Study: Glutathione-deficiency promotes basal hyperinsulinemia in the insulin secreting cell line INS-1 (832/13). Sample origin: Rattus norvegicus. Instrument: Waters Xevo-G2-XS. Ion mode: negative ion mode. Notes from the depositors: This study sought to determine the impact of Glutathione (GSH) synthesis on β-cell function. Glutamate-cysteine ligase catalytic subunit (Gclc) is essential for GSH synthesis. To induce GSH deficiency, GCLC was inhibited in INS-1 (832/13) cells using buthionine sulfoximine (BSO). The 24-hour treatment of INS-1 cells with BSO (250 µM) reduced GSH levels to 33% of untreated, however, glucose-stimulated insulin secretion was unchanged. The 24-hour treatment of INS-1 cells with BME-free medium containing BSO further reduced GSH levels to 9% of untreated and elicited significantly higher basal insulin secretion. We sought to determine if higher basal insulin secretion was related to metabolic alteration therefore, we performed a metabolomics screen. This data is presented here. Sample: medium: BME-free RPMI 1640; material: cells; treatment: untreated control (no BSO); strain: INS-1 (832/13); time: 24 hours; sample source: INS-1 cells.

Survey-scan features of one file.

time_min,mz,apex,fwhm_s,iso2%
0.39,335.226,1.1e4,2,-
0.39,201.021,8.8e3,3,-
0.39,375.259,6.4e3,1,-
0.40,189.005,8.6e4,2,-
0.40,321.212,6.8e4,1,-
0.40,307.195,6.4e4,2,-
0.40,107.050,5.9e4,2,-
0.40,187.255,5.6e4,1,-
0.40,222.076,1.6e4,2,-
0.40,224.058,8.1e3,2,-
0.40,79.957,7.8e3,2,-
0.41,323.192,4.5e4,1,-
0.41,351.225,2.3e4,2,-
0.41,451.314,9.0e3,2,-
0.41,661.440,6.0e3,2,-
0.41,395.253,5.8e4,1,-
0.41,466.710,5.6e4,1,-
0.41,96.960,2.4e4,2,-
0.41,547.308,1.1e4,2,-
0.41,533.292,1.1e4,2,-
0.41,424.284,7.4e3,2,-
0.41,550.284,7.1e3,2,-
0.41,350.126,6.9e3,2,-
0.41,753.446,6.1e3,1,-
0.42,473.685,6.6e4,1,-
0.42,465.701,6.6e4,2,-
0.42,474.688,5.0e4,1,-
0.42,457.253,3.4e4,2,-
0.42,355.205,2.0e4,2,-
0.42,368.232,1.8e4,2,-
0.42,263.133,1.0e4,2,-
0.42,555.286,9.2e3,2,-
0.42,541.269,8.7e3,1,-
0.42,439.275,2.6e4,2,-
0.42,453.290,9.8e3,2,-
0.42,328.991,9.2e3,2,-
0.42,257.964,6.9e3,3,-
0.43,209.084,3.3e4,2,-
0.43,411.242,3.0e4,2,-
0.43,479.283,2.4e4,2,-
0.43,106.040,1.4e4,2,-
0.43,474.796,1.2e4,2,-
0.43,242.015,8.7e3,2,-
0.43,182.010,8.4e3,2,-
0.43,459.232,1.1e4,1,-
0.43,314.975,8.9e3,2,-
0.43,212.494,7.4e3,2,-
0.43,419.068,6.1e3,2,-
0.44,126.905,3.3e4,2,-
0.44,270.026,2.5e4,2,-
0.44,483.300,2.1e4,3,-
0.44,195.070,1.1e4,1,-
0.44,424.179,8.9e3,1,-
0.44,497.315,6.7e3,2,-
0.44,469.284,7.8e4,1,7
0.44,701.393,4.1e4,2,-
0.44,455.268,1.7e4,2,-
0.44,410.165,9.5e3,2,-
0.45,407.187,9.1e4,2,5
0.45,327.692,3.7e4,1,-
0.45,213.964,2.5e4,2,-
0.45,346.041,2.1e4,2,-
0.45,1035.553,1.2e4,1,-
0.45,431.229,9.6e3,2,-
0.45,252.800,9.3e3,2,-
0.45,574.192,7.4e3,2,-
0.45,603.407,5.9e3,3,-
0.45,393.172,7.1e4,3,-
0.45,119.050,6.5e4,3,-
0.45,330.717,6.0e4,2,-
0.45,1021.538,1.9e4,2,29
0.45,170.005,1.8e4,2,-
0.45,225.058,1.4e4,3,-
0.45,527.327,1.1e4,2,-
0.45,673.627,9.9e3,1,-
0.45,425.112,6.1e3,2,-
0.46,481.301,5.1e4,3,-
0.46,328.824,5.1e4,2,-
0.46,513.310,4.2e4,2,8
0.46,403.197,2.4e4,1,-
0.46,1007.519,2.1e4,2,33
0.46,249.151,2.0e4,2,-
0.46,475.265,1.5e4,1,-
0.46,659.607,1.4e4,1,-
0.46,195.012,1.3e4,2,-
0.46,211.043,1.2e4,2,-
0.46,489.278,1.2e4,3,-
0.46,183.258,1.0e4,2,-
0.46,267.107,7.2e3,2,-
0.46,117.035,7.2e3,3,-
0.46,315.643,9.1e4,2,-
0.46,314.667,8.6e4,1,-
0.46,315.756,5.6e4,1,-
0.46,316.748,3.3e4,1,-
0.46,993.504,2.2e4,2,28
0.46,305.657,1.5e4,2,-
0.46,499.295,1.2e4,2,-
0.46,253.090,9.6e3,2,-
0.46,645.584,8.3e3,1,-
0.46,133.065,7.2e3,2,-
0.47,485.279,7.2e4,2,8
0.47,230.012,4.2e4,3,-
0.47,287.143,2.2e4,3,-
0.47,979.490,1.7e4,2,32
0.47,965.475,1.3e4,2,-
0.47,394.176,1.0e4,3,-
0.47,279.163,6.4e3,3,-
0.47,299.472,6.6e4,2,-
0.47,617.297,6.0e4,1,-
0.47,379.158,5.6e4,2,-
0.47,1175.785,3.9e4,2,28
0.47,300.633,2.7e4,2,-
0.47,114.936,2.7e4,5,-
0.47,571.353,8.2e3,2,-
0.47,1173.763,7.0e3,2,-
0.47,657.328,6.1e3,2,-
0.48,293.144,3.0e4,1,-
0.48,365.142,2.9e4,2,-
0.48,557.337,2.5e4,2,-
0.48,913.587,2.3e4,2,-
0.48,564.346,1.1e4,3,-
0.48,937.584,9.4e3,2,22
0.48,209.991,8.6e3,3,-
0.48,969.618,8.5e3,2,45
0.48,396.148,5.7e3,3,-
0.48,255.071,2.6e4,1,-
0.48,353.184,2.5e4,1,-
0.48,491.344,1.7e4,1,-
0.48,867.533,8.6e3,2,-
0.48,543.323,8.5e3,2,-
0.48,433.265,8.0e3,1,-
0.48,843.533,6.9e3,2,35
0.48,559.088,5.9e3,1,-
0.48,382.132,5.9e3,3,-
0.49,529.307,4.9e4,1,-
0.49,387.037,2.2e4,2,-
0.49,280.135,1.3e4,2,-
0.49,112.985,9.1e3,2,-
0.49,363.221,7.3e3,2,-
0.49,839.499,7.0e3,2,-
0.49,841.512,6.1e3,2,-
0.49,548.065,6.0e3,1,-
0.49,403.066,9.1e4,2,-
0.49,236.098,3.2e4,2,-
0.49,241.054,3.1e4,1,-
0.49,305.032,2.1e4,2,-
0.49,242.021,1.9e4,2,-
0.49,119.017,1.4e4,3,-
0.49,166.001,8.7e3,2,-
0.49,80.964,6.7e3,2,-
0.50,232.925,7.8e4,4,10
0.50,233.156,6.3e4,1,-
0.50,94.980,4.7e4,4,-
0.50,256.962,3.2e4,3,-
0.50,264.067,2.4e4,3,-
0.50,196.995,2.2e4,3,-
0.50,601.365,1.9e4,2,-
0.50,214.916,1.7e4,3,-
0.50,793.514,1.7e4,2,17
0.50,335.186,1.7e4,1,-
0.50,165.042,1.2e4,2,-
0.50,875.530,1.2e4,2,-
0.50,821.551,8.6e3,2,-
0.50,292.894,8.0e3,3,-
0.50,435.348,7.2e3,2,-
0.50,375.053,4.4e4,1,-
0.50,172.958,3.5e4,4,-
0.50,205.161,2.8e4,2,-
0.50,677.408,2.4e4,2,-
0.50,255.107,1.8e4,1,-
0.50,208.099,1.7e4,2,-
0.50,404.151,1.7e4,4,-
0.50,76.970,1.7e4,4,-
0.50,449.295,1.6e4,2,-
0.50,807.501,1.3e4,3,25
0.50,873.519,1.1e4,2,-
0.50,447.384,9.2e3,2,-
0.50,445.368,8.5e3,2,-
0.50,569.246,7.4e3,2,-
0.50,765.486,7.3e3,2,-
0.50,446.375,5.8e3,2,-
0.51,344.176,7.1e4,2,-
0.51,329.380,6.0e4,1,-
0.51,653.406,5.7e4,1,-
0.51,211.135,5.1e4,3,-
0.51,154.948,4.5e4,4,-
0.51,365.025,4.3e4,1,39
0.51,281.123,3.7e4,2,-
0.51,573.333,2.6e4,2,-
0.51,207.140,2.5e4,2,-
0.51,727.445,2.1e4,1,-
0.51,152.984,1.5e4,2,-
0.51,231.013,1.5e4,1,-
0.51,319.232,1.1e4,3,-
0.51,475.263,1.1e4,2,-
0.51,373.048,9.9e3,1,-
0.51,739.469,9.3e3,2,-
0.51,122.036,8.0e3,3,-
0.51,402.133,7.2e3,3,-
0.51,737.453,7.0e3,1,-
